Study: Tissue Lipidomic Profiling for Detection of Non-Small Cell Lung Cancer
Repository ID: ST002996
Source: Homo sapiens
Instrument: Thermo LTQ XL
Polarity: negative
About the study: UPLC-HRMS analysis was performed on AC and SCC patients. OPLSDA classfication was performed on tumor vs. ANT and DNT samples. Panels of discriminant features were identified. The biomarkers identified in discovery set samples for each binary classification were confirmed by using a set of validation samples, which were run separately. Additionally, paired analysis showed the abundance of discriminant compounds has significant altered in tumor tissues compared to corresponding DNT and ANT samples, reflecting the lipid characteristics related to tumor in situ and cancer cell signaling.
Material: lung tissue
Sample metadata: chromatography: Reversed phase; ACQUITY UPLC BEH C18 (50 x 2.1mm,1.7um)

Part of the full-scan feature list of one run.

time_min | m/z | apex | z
6.85 | 123.019 | 7.1e4 | -
6.87 | 704.526 | 9.6e4 | -
6.87 | 896.566 | 6.5e4 | -
6.89 | 815.508 | 7.4e4 | -
6.89 | 131.070 | 6.8e4 | -
6.91 | 161.009 | 9.8e4 | -
6.91 | 145.003 | 6.8e4 | -
6.93 | 595.513 | 7.9e4 | -
6.95 | 864.561 | 3.1e5 | -
6.95 | 736.551 | 1.8e5 | -
6.95 | 594.511 | 1.1e5 | -
6.95 | 193.385 | 7.0e4 | -
6.95 | 362.715 | 5.8e4 | -
6.98 | 598.506 | 1.3e5 | -
6.98 | 211.025 | 7.1e4 | -
6.98 | 117.019 | 6.6e4 | -
7.01 | 1089.635 | 3.0e5 | 1
7.01 | 123.007 | 9.6e4 | -
7.01 | 866.592 | 8.2e4 | -
7.03 | 760.550 | 2.6e5 | -
7.03 | 773.609 | 1.4e5 | -
7.03 | 737.554 | 1.1e5 | -
7.03 | 695.466 | 5.9e4 | -
7.05 | 173.081 | 9.0e4 | -
7.05 | 928.592 | 7.8e4 | -
7.05 | 189.007 | 5.8e4 | -
7.09 | 316.739 | 2.9e5 | -
7.09 | 255.844 | 1.2e5 | -
7.09 | 257.842 | 6.6e4 | -
7.09 | 232.988 | 5.9e4 | -
7.10 | 865.564 | 5.6e4 | -
7.10 | 255.233 | 5.4e4 | -
7.14 | 193.023 | 1.6e5 | -
7.14 | 117.019 | 9.0e4 | -
7.14 | 793.503 | 6.8e4 | -
7.14 | 947.549 | 6.2e4 | -
7.14 | 172.014 | 6.2e4 | -
7.14 | 170.046 | 5.2e4 | -
7.14 | 115.039 | 5.1e4 | -
7.14 | 150.018 | 4.7e4 | -
